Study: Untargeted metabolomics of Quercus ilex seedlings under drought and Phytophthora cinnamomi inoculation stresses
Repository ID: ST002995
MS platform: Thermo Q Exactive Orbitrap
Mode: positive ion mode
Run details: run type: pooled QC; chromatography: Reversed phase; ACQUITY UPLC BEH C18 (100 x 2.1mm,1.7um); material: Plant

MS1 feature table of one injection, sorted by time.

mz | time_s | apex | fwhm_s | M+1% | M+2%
378.2357 | 283 | 1.3e6 | 4 | 22 | -
215.1248 | 283 | 1.3e6 | 3 | - | -
221.1532 | 283 | 1.1e7 | 3 | 17 | -
153.1271 | 283 | 6.5e6 | 3 | 12 | -
402.1653 | 283 | 5.9e6 | 3 | 21 | -
123.1166 | 283 | 5.9e6 | 3 | 10 | -
211.1300 | 283 | 5.7e6 | 3 | 11 | -
147.1165 | 283 | 4.0e6 | 3 | 11 | -
329.1194 | 283 | 3.8e6 | 2 | 14 | -
633.1076 | 283 | 3.2e6 | 3 | 31 | -
307.1382 | 283 | 3.0e6 | 2 | 18 | -
213.1118 | 283 | 2.4e6 | 3 | - | -
440.1121 | 283 | 2.3e6 | 3 | 20 | -
145.1009 | 283 | 2.2e6 | 3 | - | -
425.1411 | 283 | 1.9e6 | 4 | 19 | -
290.2321 | 283 | 1.4e6 | 3 | - | -
406.1743 | 283 | 1.4e6 | 2 | 38 | -
449.1621 | 283 | 7.9e6 | 3 | 18 | -
404.2272 | 283 | 6.7e6 | 3 | 23 | -
465.0655 | 283 | 4.3e6 | 3 | 21 | -
213.0774 | 283 | 3.3e6 | 3 | 20 | -
487.0475 | 283 | 1.5e6 | 4 | 25 | -
203.1275 | 283 | 2.1e6 | 3 | - | -
390.1153 | 284 | 6.3e6 | 3 | 18 | -
206.0809 | 284 | 4.6e6 | 3 | 11 | -
385.1599 | 284 | 3.7e6 | 3 | 20 | -
371.1670 | 284 | 3.4e6 | 4 | 19 | -
134.9962 | 284 | 5.2e6 | 9 | - | -
223.0963 | 284 | 2.0e6 | 3 | 13 | -
467.1517 | 285 | 3.4e6 | 3 | 23 | -
263.0886 | 285 | 2.9e6 | 2 | 12 | -
507.2405 | 285 | 2.0e6 | 2 | 25 | -
241.1067 | 285 | 1.4e6 | 3 | - | -
507.2041 | 285 | 2.5e6 | 3 | 22 | -
163.0387 | 285 | 1.9e6 | 3 | - | -
519.1466 | 285 | 1.3e6 | 2 | 24 | -
401.1589 | 286 | 2.7e6 | 3 | - | -
325.0889 | 286 | 1.4e6 | 2 | 14 | -
409.1100 | 286 | 2.0e6 | 3 | 23 | -
407.1443 | 286 | 2.5e6 | 3 | 26 | -
315.0706 | 286 | 1.3e6 | 3 | - | -
105.0333 | 287 | 9.9e6 | 3 | 8 | -
179.0700 | 287 | 9.5e6 | 3 | 12 | -
390.1389 | 287 | 5.4e6 | 3 | 18 | -
373.1124 | 287 | 4.4e6 | 3 | 16 | -
255.0803 | 287 | 3.4e6 | 3 | 19 | -
355.1019 | 287 | 3.4e6 | 3 | 20 | -
563.1727 | 287 | 2.7e6 | 3 | 30 | -
335.1331 | 287 | 2.4e6 | 2 | 14 | -
516.2644 | 287 | 2.0e6 | 2 | 28 | -
471.2066 | 287 | 1.1e7 | 3 | 21 | 5
417.1725 | 287 | 9.2e6 | 4 | 20 | 3
488.2331 | 287 | 8.4e6 | 3 | 21 | 5
412.2171 | 287 | 6.4e6 | 3 | 17 | 4
317.1380 | 287 | 5.1e6 | 3 | 20 | -
453.1960 | 287 | 4.8e6 | 3 | 22 | -
129.0544 | 287 | 4.0e6 | 4 | - | -
309.1176 | 287 | 1.9e6 | 4 | - | -
85.0282 | 287 | 1.7e6 | 15 | - | -
145.0856 | 287 | 1.5e6 | 3 | - | -
123.0438 | 288 | 2.4e6 | 3 | - | -
87.0803 | 288 | 6.5e6 | 214 | - | -
73.0646 | 288 | 2.8e6 | 167 | - | -
273.0754 | 288 | 2.1e6 | 3 | 17 | -
195.1015 | 288 | 1.6e6 | 3 | - | -
465.0790 | 288 | 1.4e6 | 3 | 22 | -
151.1115 | 288 | 1.1e7 | 3 | 11 | -
443.0967 | 288 | 7.1e6 | 3 | 22 | 5
169.1220 | 288 | 7.1e6 | 3 | 11 | -
123.1166 | 288 | 6.3e6 | 3 | 11 | -
133.1010 | 288 | 5.1e6 | 3 | 11 | -
334.2219 | 288 | 1.9e6 | 3 | 17 | -
419.1518 | 288 | 1.8e6 | 2 | 17 | -
503.2090 | 288 | 1.5e6 | 3 | 22 | -
303.0132 | 289 | 3.2e6 | 3 | - | -
197.1171 | 289 | 2.6e6 | 3 | 11 | -
232.1904 | 289 | 2.0e6 | 3 | 12 | -
204.1592 | 289 | 2.0e6 | 3 | - | -
223.0936 | 289 | 1.6e6 | 3 | - | -
271.0850 | 289 | 1.5e6 | 2 | - | -
129.0544 | 289 | 4.0e6 | 3 | - | -
131.0489 | 289 | 1.8e6 | 10 | - | -
365.1590 | 289 | 1.6e6 | 3 | 21 | -
422.1075 | 290 | 2.9e6 | 3 | 22 | -
467.1517 | 290 | 6.2e6 | 3 | 22 | -
549.1935 | 290 | 2.2e6 | 4 | - | -
149.0959 | 291 | 3.5e6 | 4 | 10 | -
431.0966 | 291 | 3.1e6 | 3 | 24 | -
252.0862 | 291 | 2.8e6 | 3 | 16 | -
498.3641 | 291 | 2.7e6 | 2 | 30 | -
462.1961 | 291 | 2.2e6 | 3 | 17 | -
227.1274 | 291 | 1.1e7 | 3 | 12 | -
107.0853 | 291 | 1.0e7 | 3 | 8 | -
189.1271 | 291 | 1.0e7 | 4 | 14 | -
249.1093 | 291 | 9.6e6 | 3 | 12 | -
161.1322 | 291 | 5.4e6 | 2 | 12 | -
123.0802 | 291 | 3.9e6 | 3 | 9 | -
101.0595 | 291 | 2.9e6 | 3 | - | -
153.0907 | 291 | 2.9e6 | 3 | 9 | -
147.1166 | 291 | 2.6e6 | 3 | 12 | -
432.2584 | 291 | 2.4e6 | 3 | 21 | -
109.0646 | 291 | 2.0e6 | 6 | - | -
105.0697 | 291 | 2.0e6 | 3 | - | -
135.0802 | 291 | 1.6e6 | 3 | - | -
213.0774 | 291 | 1.5e6 | 3 | 20 | -
207.0624 | 291 | 6.2e6 | 3 | 9 | -
411.1985 | 291 | 2.2e6 | 3 | 27 | -
229.0905 | 291 | 1.3e6 | 2 | - | -
193.1584 | 291 | 2.5e6 | 3 | 16 | -
175.1478 | 291 | 1.9e6 | 3 | 15 | -
394.2307 | 291 | 1.3e6 | 2 | - | -
463.1778 | 292 | 1.1e7 | 3 | 20 | 4
193.0857 | 292 | 6.0e6 | 3 | 12 | -
405.1723 | 292 | 4.1e6 | 3 | 23 | -
429.2088 | 292 | 2.8e6 | 3 | 23 | -
193.0493 | 292 | 1.8e6 | 3 | - | -
219.1012 | 292 | 1.7e6 | 3 | - | -
395.1694 | 292 | 1.5e6 | 3 | 20 | -
409.1099 | 292 | 5.0e6 | 3 | 19 | -
404.1545 | 292 | 3.9e6 | 3 | 18 | -
579.2038 | 292 | 2.8e6 | 3 | 27 | -
369.1174 | 292 | 2.5e6 | 3 | 19 | -
435.1278 | 292 | 1.7e6 | 3 | 24 | -
593.1644 | 293 | 2.2e6 | 3 | 36 | -
439.1568 | 293 | 7.8e6 | 4 | 22 | 3
434.2013 | 293 | 5.2e6 | 3 | 22 | -
309.1176 | 293 | 1.5e6 | 3 | - | -
371.1670 | 293 | 4.7e6 | 4 | 17 | -
473.1985 | 293 | 4.3e6 | 3 | 22 | -
129.0544 | 293 | 3.8e6 | 7 | - | -
184.0965 | 293 | 2.7e6 | 3 | 9 | -
492.1832 | 293 | 1.8e6 | 2 | - | -
391.1381 | 294 | 7.0e6 | 3 | 24 | -
211.1301 | 294 | 6.7e6 | 3 | 10 | -
413.1200 | 294 | 6.3e6 | 3 | 22 | 4
135.1166 | 294 | 6.0e6 | 5 | 11 | -
239.0885 | 295 | 1.7e6 | 3 | - | -
249.1118 | 295 | 1.1e7 | 2 | 15 | -
134.9962 | 295 | 5.2e6 | 11 | - | -
165.0908 | 295 | 4.7e6 | 3 | 13 | -
605.2194 | 295 | 2.4e6 | 2 | 32 | -
119.0853 | 295 | 2.0e6 | 3 | - | -
267.1223 | 295 | 1.5e6 | 3 | 16 | -
419.1517 | 295 | 1.1e7 | 3 | 19 | 6
413.2139 | 295 | 6.2e6 | 2 | 20 | -
265.1406 | 295 | 1.4e6 | 5 | - | -
149.0959 | 296 | 8.0e6 | 3 | 11 | -
193.1585 | 296 | 5.4e6 | 3 | 13 | -
107.0489 | 296 | 4.2e6 | 3 | 8 | -
303.1335 | 296 | 3.6e6 | 2 | 17 | -
189.0882 | 296 | 3.6e6 | 2 | 10 | -
305.0651 | 296 | 3.0e6 | 3 | 18 | -
227.1637 | 296 | 2.8e6 | 4 | 14 | -
175.1478 | 296 | 2.2e6 | 3 | 16 | -
437.2349 | 296 | 1.9e6 | 3 | 22 | -
209.1533 | 296 | 7.6e6 | 3 | 14 | -
307.1147 | 296 | 4.7e6 | 2 | 18 | -
292.2303 | 296 | 2.6e6 | 3 | 31 | -
249.1456 | 296 | 2.3e6 | 3 | 14 | -
319.1171 | 296 | 1.9e6 | 2 | 20 | 20
212.1040 | 296 | 1.4e6 | 2 | - | -
583.4532 | 296 | 1.4e6 | 3 | 37 | -
432.2796 | 296 | 1.4e6 | 3 | 18 | -
437.1411 | 296 | 3.9e6 | 3 | 21 | -
195.1014 | 296 | 3.9e6 | 3 | 15 | -
167.0700 | 296 | 3.5e6 | 5 | 11 | -
211.0962 | 296 | 3.3e6 | 3 | 11 | 8
447.1982 | 296 | 2.4e6 | 2 | 27 | -
267.1562 | 296 | 1.9e6 | 3 | 15 | -
233.0780 | 296 | 1.6e6 | 3 | - | -
147.0438 | 297 | 4.2e6 | 3 | 10 | -
165.0544 | 297 | 3.0e6 | 3 | 9 | -
355.1721 | 297 | 2.5e6 | 3 | 17 | -
153.1271 | 297 | 2.3e6 | 7 | 11 | -
179.0699 | 297 | 2.9e6 | 4 | 12 | -
365.1338 | 298 | 7.4e6 | 3 | 18 | 3
475.1204 | 298 | 2.8e6 | 2 | 27 | -
443.0965 | 298 | 1.5e6 | 3 | 21 | -
531.2039 | 298 | 5.7e6 | 3 | 27 | -
114.0911 | 298 | 4.4e6 | 3 | 7 | -
359.1694 | 298 | 3.0e6 | 3 | 19 | -
93.0697 | 298 | 1.6e6 | 5 | - | -
260.2329 | 298 | 1.5e6 | 3 | - | -
499.1437 | 298 | 1.4e6 | 3 | 24 | -
123.1166 | 298 | 9.6e6 | 3 | 10 | -
433.1310 | 298 | 9.1e6 | 3 | 17 | -
167.1065 | 298 | 4.1e6 | 8 | 11 | -
129.0544 | 298 | 3.2e6 | 3 | - | -
181.0859 | 298 | 2.9e6 | 2 | 12 | -
471.3534 | 298 | 1.5e6 | 3 | 29 | -
232.1903 | 298 | 1.5e6 | 4 | - | -
105.0697 | 298 | 1.4e6 | 4 | - | -
133.1010 | 299 | 1.1e7 | 3 | 11 | -
227.1250 | 299 | 9.2e6 | 3 | 10 | -
109.1010 | 299 | 8.0e6 | 6 | 9 | -
187.1326 | 299 | 7.0e6 | 3 | 12 | -
271.0849 | 299 | 2.5e6 | 3 | 14 | -
428.1756 | 299 | 1.6e6 | 3 | 23 | -
219.0988 | 299 | 4.3e6 | 2 | 11 | -
395.1307 | 299 | 2.2e6 | 3 | 19 | -
